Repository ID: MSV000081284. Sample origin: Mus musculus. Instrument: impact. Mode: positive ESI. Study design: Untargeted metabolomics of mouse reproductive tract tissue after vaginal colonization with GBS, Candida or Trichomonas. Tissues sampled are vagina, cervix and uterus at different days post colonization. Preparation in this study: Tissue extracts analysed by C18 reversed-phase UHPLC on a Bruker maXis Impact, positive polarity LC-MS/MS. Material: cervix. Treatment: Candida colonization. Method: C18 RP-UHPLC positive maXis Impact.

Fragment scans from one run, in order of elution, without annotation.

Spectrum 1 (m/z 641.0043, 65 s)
MZ,Abund
455.9873,6
518.0060,6
539.9985,6
582.0229,8
602.0222,100
603.0304,8
622.0365,6
637.9756,6
641.0058,6

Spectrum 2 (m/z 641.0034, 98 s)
MZ,Abund
477.9955,6
539.9951,9
582.0226,5
601.9649,8
602.0220,100
603.0283,23
622.0266,10
637.9748,6

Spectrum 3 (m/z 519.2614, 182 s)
MZ,Abund
84.0823,9
110.0717,100
120.0809,46
129.1023,11
130.0855,19
147.1116,14
166.0590,14
207.1255,11
235.1170,26
257.1381,12
285.1353,18
382.1893,8
390.6732,12
400.1610,13
425.1893,8
437.8857,12
438.2190,10
470.2178,8

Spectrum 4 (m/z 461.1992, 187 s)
MZ,Abund
120.0808,3
459.1351,5
459.1821,65
461.1986,100

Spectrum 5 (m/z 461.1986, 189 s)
MZ,Abund
102.0910,6
129.1027,7
159.0663,3
458.3294,6
459.1835,10
461.2003,100

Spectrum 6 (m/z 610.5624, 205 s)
MZ,Abund
86.0980,61
120.0792,100
129.1025,35
133.0845,85
157.0615,33
177.1093,64
204.1302,32
207.1066,47
235.1061,44
263.1003,35
332.1214,33
341.1905,68
374.1614,33
403.2047,32

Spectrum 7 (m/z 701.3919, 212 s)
MZ,Abund
644.0118,10
701.3927,100

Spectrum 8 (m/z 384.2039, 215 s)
MZ,Abund
89.0599,11
123.1176,13
133.0867,13
202.1105,10
277.1010,8
313.2004,8
331.2165,23
381.6997,14
384.2050,100

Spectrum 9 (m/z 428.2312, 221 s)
MZ,Abund
89.0599,6
102.0940,4
123.1190,4
133.0850,6
177.1101,7
196.0841,3
251.0820,4
277.0917,4
381.1943,4
403.2063,8
425.2204,20
425.7226,20
426.2235,5
428.2312,100

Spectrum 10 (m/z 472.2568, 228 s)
MZ,Abund
89.0609,3
102.0931,4
123.1157,6
133.0841,9
144.0781,8
177.1105,6
207.0509,5
403.1978,3
447.2331,4
469.2418,10
469.7520,10
472.2561,100

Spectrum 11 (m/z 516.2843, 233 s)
MZ,Abund
89.0616,4
110.0712,3
144.0764,7
166.0884,6
177.1123,3
251.0791,3
385.0473,3
513.2751,8
513.7800,5
514.2708,3
516.2837,100

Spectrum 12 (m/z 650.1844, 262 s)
MZ,Abund
72.0833,7
86.0975,11
110.0726,15
120.0793,12
129.1026,13
185.1616,6
187.1421,10
518.1370,14
531.1534,6
546.1360,8
559.1441,6
589.1831,6
591.1700,23
592.1635,7
619.1612,14
620.1578,10
648.1752,12
650.1815,100

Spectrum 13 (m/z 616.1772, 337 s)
MZ,Abund
393.9691,1
455.9860,1
475.9945,1
477.9903,1
498.1496,1
540.0063,2
543.1458,1
555.1693,3
556.1728,1
557.1643,30
558.0186,1
558.0806,1
558.1669,12
559.1697,2
614.1819,7
616.1772,100

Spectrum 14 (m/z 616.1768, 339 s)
MZ,Abund
498.1514,1
543.1483,1
555.1675,2
556.1727,1
557.1633,31
558.1663,12
559.1694,2
614.1819,7
616.1776,100

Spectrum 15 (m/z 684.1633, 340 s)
MZ,Abund
498.1540,7
521.1401,51
522.1467,16
523.1443,5
539.1466,11
579.1452,7
580.1583,6
592.1868,5
594.1680,48
595.1733,27
612.1778,15
613.1931,4
638.1573,7
646.1904,4
654.1732,8
656.1689,100
657.1714,45
658.1799,10

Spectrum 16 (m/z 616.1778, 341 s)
MZ,Abund
498.1505,1
543.1476,1
555.1685,2
556.1703,1
557.1642,33
558.1669,13
559.1697,2
614.1826,8
616.1777,100

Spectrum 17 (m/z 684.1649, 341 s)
MZ,Abund
437.1905,6
498.1530,7
519.1401,5
521.1401,54
522.1417,21
539.1505,8
579.1478,7
592.1716,4
593.1636,4
594.1704,49
595.1708,20
612.1810,10
613.1894,4
638.1514,6
654.1740,10
656.1700,100
657.1758,51
658.1769,8

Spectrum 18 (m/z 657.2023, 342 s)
MZ,Abund
557.1641,11
558.1663,4
614.1805,7
615.1843,3
616.1773,100
617.1801,42
618.1819,9
619.1873,1
634.1865,2
657.2039,1

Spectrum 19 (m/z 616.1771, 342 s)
MZ,Abund
498.1500,1
499.1538,1
543.1478,1
555.1679,2
556.1704,1
557.1641,35
558.1665,13
559.1690,3
614.1827,7
616.1779,100

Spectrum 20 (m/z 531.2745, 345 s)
MZ,Abund
83.0509,2
91.0543,1
104.0650,1
107.0856,3
111.0437,2
117.0705,1
118.0858,4
119.0854,100
120.0884,10
129.0553,1
133.0642,16
134.0686,2
135.0803,6
136.0832,1
263.1262,8
264.1295,2

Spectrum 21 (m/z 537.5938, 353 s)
MZ,Abund
98.9783,25
107.0842,14
111.0434,14
119.0841,100
120.0884,19
124.9911,19
135.0805,25
136.0845,18
142.9996,18
156.0439,23
161.0134,21
173.0099,16
203.0237,22
251.0633,16
277.0746,16
295.0869,14
453.1670,26
471.1718,21

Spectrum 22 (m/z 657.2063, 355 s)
MZ,Abund
555.1701,1
557.1654,11
558.1680,4
614.1801,8
615.1832,3
616.1766,100
617.1800,42
618.1807,7
619.1846,1
634.1842,1

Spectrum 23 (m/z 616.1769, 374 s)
MZ,Abund
393.9698,1
475.9939,1
477.9866,1
498.1500,1
540.0082,1
555.1698,2
556.1633,1
557.1641,30
558.0139,1
558.1664,11
559.1740,1
572.1549,1
614.1810,8
616.1779,100

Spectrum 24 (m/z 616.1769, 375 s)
MZ,Abund
413.9727,1
455.9890,1
475.9899,1
477.9879,1
498.1511,2
499.1474,1
540.0040,2
543.1517,1
555.1644,3
556.1703,1
557.1637,35
558.0246,1
558.1666,13
559.1692,3
560.1751,1
572.1507,1
614.1826,7
616.1776,100

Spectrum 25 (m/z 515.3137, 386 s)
MZ,Abund
86.0978,6
104.1074,46
105.1098,3
146.9811,22
184.0714,5
216.9771,3
240.0972,2
313.2734,25
314.2759,4
415.2221,2
449.1979,2
459.2481,100
460.2518,14
478.2610,2
478.3301,7
479.3324,3
485.7774,2
515.3168,4

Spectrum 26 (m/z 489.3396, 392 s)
MZ,Abund
104.1084,6
184.0750,6
419.1820,8
437.1911,7
489.3390,100

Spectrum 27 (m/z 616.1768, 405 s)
MZ,Abund
184.0723,2
291.9437,2
393.9738,2
413.9709,3
433.2975,3
455.9855,4
475.9940,4
477.9850,5
540.0102,10
555.1605,3
557.1625,31
557.2849,4
558.0135,7
558.1661,11
614.1808,9
614.3399,4
616.1756,100

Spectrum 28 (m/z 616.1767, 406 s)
MZ,Abund
393.9615,2
413.9803,3
415.9745,3
433.2908,6
455.9853,3
475.9901,6
477.9870,8
540.0053,16
555.1703,3
557.1622,23
557.2786,4
558.0135,6
558.1688,12
559.1746,2
559.2920,2
614.1805,7
614.3474,3
616.1762,100

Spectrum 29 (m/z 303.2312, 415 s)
MZ,Abund
86.0975,18
88.0403,23
104.1056,18
124.9997,51
136.9312,75
139.0305,14
154.9402,69
172.9525,66
180.9552,15
184.0729,100
190.9629,64
192.9604,14
198.9646,15
216.9791,14
228.9760,39
240.0990,54
246.9870,33
258.0386,15

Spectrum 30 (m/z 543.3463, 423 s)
MZ,Abund
86.0981,7
104.1074,43
105.1098,2
146.9815,19
184.0728,2
240.0988,2
341.3045,20
342.3076,3
443.2537,3
487.2800,100
488.2842,15
489.2838,1
495.2413,2
506.2882,1
506.3617,6
513.8077,2
514.3133,2
543.3442,4

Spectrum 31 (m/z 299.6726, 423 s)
MZ,Abund
104.1070,59
105.1123,9
112.9915,21
125.0030,17
130.9997,21
136.9320,11
139.0286,8
149.0095,17
154.9409,32
162.9445,12
172.9508,15
180.9592,28
184.0728,100
190.9568,9
198.9666,19
210.9675,17
216.9767,34
228.9778,24

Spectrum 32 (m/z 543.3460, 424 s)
MZ,Abund
86.0977,7
104.1078,38
105.1106,1
146.9811,18
164.9916,2
240.0993,1
341.3037,19
342.3118,3
443.2566,1
444.2582,1
477.2272,1
487.2787,100
488.2823,14
489.2833,1
506.3641,3
513.8083,2
543.3458,3

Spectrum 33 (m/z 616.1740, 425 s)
MZ,Abund
104.1067,10
184.0740,8
311.9528,5
331.9547,6
393.9684,4
415.9779,4
475.9934,8
477.9877,15
487.2794,31
488.2818,9
540.0052,29
546.3535,25
547.3564,5
557.1671,22
558.0187,8
558.1690,7
614.1819,8
616.1761,100

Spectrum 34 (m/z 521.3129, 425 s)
MZ,Abund
86.0973,4
104.1074,20
124.9995,6
184.0724,100
185.0746,4
258.1089,3
341.3055,4
506.3611,4
521.3125,1

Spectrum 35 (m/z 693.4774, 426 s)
MZ,Abund
184.0719,17
487.2812,1
511.3540,1
693.4758,100

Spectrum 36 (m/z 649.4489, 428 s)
MZ,Abund
125.0012,1
184.0727,21
185.0765,2
463.3254,1
511.3698,1
590.1699,1
603.1669,1
618.1738,2
633.1779,3
646.1921,1
646.4028,1
647.1991,5
647.6426,1
647.6899,3
649.4512,100

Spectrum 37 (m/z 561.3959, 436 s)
MZ,Abund
270.3145,4
477.2248,4
561.3976,100

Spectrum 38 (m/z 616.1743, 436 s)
MZ,Abund
168.0072,4
393.9678,11
455.9913,13
475.9967,13
477.9837,10
487.2760,5
540.0054,31
557.1663,20
558.0129,15
558.1757,13
614.1737,8
616.1774,100

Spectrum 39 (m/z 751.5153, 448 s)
MZ,Abund
184.0739,29
185.0786,4
364.2611,4
385.2740,13
398.2448,4
748.4393,3
748.4901,3
749.4580,3
751.5201,100

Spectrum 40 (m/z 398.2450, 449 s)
MZ,Abund
398.1678,4
398.2454,100

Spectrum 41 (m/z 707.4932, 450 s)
MZ,Abund
184.0730,49
398.2557,5
704.4012,3
704.4404,4
707.4872,100

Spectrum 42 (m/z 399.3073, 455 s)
MZ,Abund
131.0851,1
157.1031,1
175.0138,2
231.0755,1
399.3071,100

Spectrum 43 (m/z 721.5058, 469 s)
MZ,Abund
95.0872,2
104.1082,2
146.9801,3
184.0723,43
185.0771,1
279.2675,3
361.2719,5
362.2758,2
519.2599,3
520.2584,2
542.4869,6
543.4935,2
577.5095,2
666.4804,7
721.5068,100

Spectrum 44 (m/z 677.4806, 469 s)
MZ,Abund
184.0722,12
185.0728,1
677.4808,100

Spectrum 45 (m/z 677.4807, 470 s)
MZ,Abund
184.0714,13
185.0759,1
207.9955,1
677.4814,100

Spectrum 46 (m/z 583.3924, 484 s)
MZ,Abund
133.0856,3
184.0724,3
323.1414,2
558.0172,6
583.3937,100

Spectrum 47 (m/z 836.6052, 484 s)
MZ,Abund
184.0727,100
185.0752,8
207.9968,6
341.3065,4
495.3982,3
649.5126,3
650.5771,3
651.5369,8
652.5358,6
652.6011,8
653.5597,6
653.6056,4
774.5758,4
776.5959,16
777.5913,5
778.6062,3
818.5829,3
836.6031,8

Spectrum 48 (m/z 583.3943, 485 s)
MZ,Abund
184.0740,3
226.9515,3
323.1420,3
558.0204,6
583.3922,100

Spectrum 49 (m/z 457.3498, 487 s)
MZ,Abund
85.0299,14
144.1025,5
457.3494,100

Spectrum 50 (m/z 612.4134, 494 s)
MZ,Abund
557.1614,6
609.3554,4
612.4134,100

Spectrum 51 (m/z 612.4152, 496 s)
MZ,Abund
184.0692,4
216.9210,2
557.1594,4
612.4155,100

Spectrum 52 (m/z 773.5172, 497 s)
MZ,Abund
146.9799,5
164.0093,3
184.0726,100
185.0756,6
195.0017,6
226.9475,6
385.2706,6
595.4713,3
629.4869,3
711.5308,3
719.4573,3
729.4745,3
756.5201,3
770.5048,3
770.5994,3
771.4789,3
771.5205,3
773.5130,18

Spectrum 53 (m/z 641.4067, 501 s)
MZ,Abund
184.0699,2
301.2136,2
638.3796,2
639.3927,28
641.4083,100

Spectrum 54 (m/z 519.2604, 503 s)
MZ,Abund
516.3948,11
517.3976,4
519.2606,100

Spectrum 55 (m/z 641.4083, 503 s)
MZ,Abund
184.0727,1
301.2080,3
638.3875,2
639.3903,25
641.4072,100

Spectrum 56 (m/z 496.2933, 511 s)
MZ,Abund
90.9766,8
158.9638,13
226.9522,6
381.2963,5
441.2142,14
493.3353,5
494.5678,6
496.2938,100

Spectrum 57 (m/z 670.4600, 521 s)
MZ,Abund
184.0733,14
311.3015,4
670.4562,100

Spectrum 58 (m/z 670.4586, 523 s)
MZ,Abund
184.0724,3
226.9514,2
311.2551,3
667.4166,2
670.4589,100

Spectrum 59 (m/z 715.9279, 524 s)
MZ,Abund
109.1021,6
126.0548,16
138.0536,8
144.0641,13
184.0732,100
186.0747,21
204.0860,27
239.2345,5
264.2686,17
265.2660,6
282.2787,8
339.2874,5
520.5125,14
575.5028,82
576.5133,24
577.5124,5

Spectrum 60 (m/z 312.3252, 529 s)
MZ,Abund
88.0774,17
312.3263,100

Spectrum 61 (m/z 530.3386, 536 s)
MZ,Abund
527.2961,5
527.3926,22
528.3258,31
528.3981,13
530.3384,100

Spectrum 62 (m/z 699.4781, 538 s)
MZ,Abund
118.0947,2
158.9631,2
184.0728,33
226.9506,6
311.2553,2
311.2954,9
312.2949,4
447.3087,2
467.1046,2
505.3310,2
633.1488,5
634.1537,3
696.4584,2
697.4646,3
697.6623,2
699.4785,100

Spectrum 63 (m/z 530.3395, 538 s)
MZ,Abund
329.2446,7
527.3926,100
528.3238,17
528.3918,50
530.3376,64

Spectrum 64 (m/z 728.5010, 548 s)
MZ,Abund
146.9814,6
184.0717,25
252.8763,2
320.8609,2
361.2746,5
362.2769,7
523.4775,2
542.4871,3
544.5045,5
545.4534,4
584.5259,2
585.5255,4
589.4826,3
666.4864,5
669.4445,3
725.5324,3
726.5099,3
728.5009,100

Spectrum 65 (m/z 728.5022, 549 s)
MZ,Abund
146.9799,9
184.0725,21
185.0739,2
252.8742,3
337.2739,3
339.2855,4
361.2726,4
362.2769,5
523.4742,4
542.4830,2
545.4470,3
585.4936,3
585.5291,5
589.4811,2
666.4742,4
668.4963,3
669.4558,5
728.4995,100

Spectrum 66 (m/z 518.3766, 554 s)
MZ,Abund
129.9891,6
158.9605,6
184.8898,10
305.1318,30
306.1377,8
361.1922,100
362.1957,30
363.1929,5
417.2540,55
418.2609,33
473.3151,32
474.3213,14

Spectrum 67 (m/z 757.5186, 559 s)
MZ,Abund
146.9807,34
184.0730,87
226.9527,12
549.4836,9
550.4943,5
571.4671,19
572.4644,7
573.4795,5
575.5054,10
577.5202,5
601.5146,5
695.4604,17
696.4677,7
697.4651,5
754.5326,28
755.4905,4
755.5428,15
757.5218,100

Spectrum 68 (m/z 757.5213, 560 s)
MZ,Abund
146.9813,24
164.9924,4
184.0724,63
185.0753,4
216.9206,4
226.9532,4
549.4915,11
550.4980,5
571.4749,9
572.4734,9
573.4734,2
575.5010,7
577.5206,3
695.4641,19
696.4660,6
754.5326,19
755.5428,13
757.5220,100

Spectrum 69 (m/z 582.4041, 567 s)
MZ,Abund
158.9655,4
184.0708,6
184.8860,6
226.9487,5
242.8496,4
252.8763,5
464.4092,4
582.4027,100

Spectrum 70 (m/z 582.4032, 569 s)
MZ,Abund
158.9608,5
184.8887,3
226.9500,4
242.8501,6
243.9400,3
252.8763,7
320.8658,3
582.4052,100

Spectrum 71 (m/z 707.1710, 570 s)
MZ,Abund
184.0723,100
185.0764,8
186.0767,6
223.0639,3
224.0642,4
226.9488,6
285.0112,4
300.0591,3
301.0639,3
355.0689,5
356.0714,5
357.0638,8
359.0269,3
703.4694,6
703.8110,4
705.4721,3
705.5239,4
707.1693,28

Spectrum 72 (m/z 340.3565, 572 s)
MZ,Abund
88.0780,18
184.0721,6
338.3418,7
340.3575,100

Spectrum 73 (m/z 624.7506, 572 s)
MZ,Abund
393.9710,2
415.9710,2
455.9852,2
475.9939,3
477.9905,4
540.0070,10
541.0093,2
558.0173,4
622.0293,100
623.0317,16
624.7562,1

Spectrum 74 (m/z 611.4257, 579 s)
MZ,Abund
104.1063,4
158.9645,3
184.0719,10
200.9524,5
282.2793,6
283.2598,4
299.3110,3
310.3091,5
311.3191,3
472.3092,3
565.5698,3
608.4177,3
608.4684,4
609.0926,3
609.4634,4
611.4248,100
